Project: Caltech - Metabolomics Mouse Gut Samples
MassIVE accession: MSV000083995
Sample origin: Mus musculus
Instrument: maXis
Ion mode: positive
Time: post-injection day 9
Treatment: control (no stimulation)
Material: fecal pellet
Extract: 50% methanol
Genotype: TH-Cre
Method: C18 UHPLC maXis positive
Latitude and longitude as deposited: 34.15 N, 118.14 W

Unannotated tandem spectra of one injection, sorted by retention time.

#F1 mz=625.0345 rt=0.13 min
540.0061   12
622.0284   100
623.0323   18

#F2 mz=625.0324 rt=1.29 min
477.9882   5
540.0059   12
558.0173   4
622.0285   100
623.0313   19

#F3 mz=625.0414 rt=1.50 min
477.9889   5
540.0060   13
622.0292   100
623.0316   18

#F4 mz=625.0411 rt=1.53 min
540.0066   11
622.0287   100
623.0312   19

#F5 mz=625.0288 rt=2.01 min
477.9891   5
540.0047   12
622.0286   100
623.0320   18

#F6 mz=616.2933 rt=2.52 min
217.1161   43
287.0977   53
331.9513   22
393.9721   19
413.9780   17
455.9860   21
475.9988   32
477.9883   47
540.0050   100
558.0157   20

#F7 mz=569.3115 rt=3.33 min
129.1021   2
143.1159   2
148.0597   3
185.1641   9
213.1555   6
229.1512   3
245.1121   23
327.1683   2
480.2405   2
569.3148   100

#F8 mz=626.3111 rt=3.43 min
171.1116   8
245.1125   14
270.1784   19
478.9925   5
541.0074   10
623.0322   100
624.0325   32

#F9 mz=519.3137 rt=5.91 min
461.3086   14
462.3117   6
519.3140   100

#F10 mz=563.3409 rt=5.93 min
505.3364   12
563.3409   100

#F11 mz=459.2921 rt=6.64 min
147.1160   2
173.1301   2
339.2290   1
401.2863   18
402.2881   4
459.2930   100

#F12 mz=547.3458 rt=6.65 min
489.3405   13
490.3470   2
547.3460   100

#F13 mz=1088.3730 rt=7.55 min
467.3505   61
468.3522   22
643.9165   5
644.0101   100
645.0045   11

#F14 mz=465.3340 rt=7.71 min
80.9451   6
95.0860   9
194.9309   5
197.1311   6
257.1914   6
465.3360   100

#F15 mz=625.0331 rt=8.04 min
477.9888   5
540.0059   13
558.0154   5
622.0289   100
623.0320   20

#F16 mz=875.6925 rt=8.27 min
449.2930   5
449.3398   100
450.3415   33
451.3413   5
467.3479   57
468.3521   21
469.3549   5

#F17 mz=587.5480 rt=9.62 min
587.5499   100

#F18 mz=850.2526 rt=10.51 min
223.0619   24
281.0508   17
299.0590   23
355.0692   100
356.0695   47
357.0686   25
359.0263   35
371.0998   43
429.0861   28
430.0894   15

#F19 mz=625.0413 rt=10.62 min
540.0058   10
622.0291   100
623.0327   19

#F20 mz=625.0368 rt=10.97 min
477.9886   5
540.0067   12
622.0291   100
623.0330   20

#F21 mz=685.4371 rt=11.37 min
559.5078   2
685.4370   100

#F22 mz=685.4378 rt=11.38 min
559.5157   1
560.5198   1
683.4426   1
685.4366   100

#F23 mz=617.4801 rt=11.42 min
393.9747   6
413.9845   6
475.9974   8
477.9935   11
540.0077   24
558.0135   5
559.5183   100
560.5215   33
561.5237   7
615.5806   6

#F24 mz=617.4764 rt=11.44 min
331.9508   6
393.9703   10
455.9895   9
476.0010   7
477.9899   18
540.0090   29
558.0178   18
559.5165   100
560.5203   40
561.5328   9

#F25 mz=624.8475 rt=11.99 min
477.9901   4
540.0068   13
622.0306   100
623.0339   16

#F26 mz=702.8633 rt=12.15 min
158.9622   26
226.9492   100
227.9546   5
294.9379   5
362.9254   14
430.9113   7
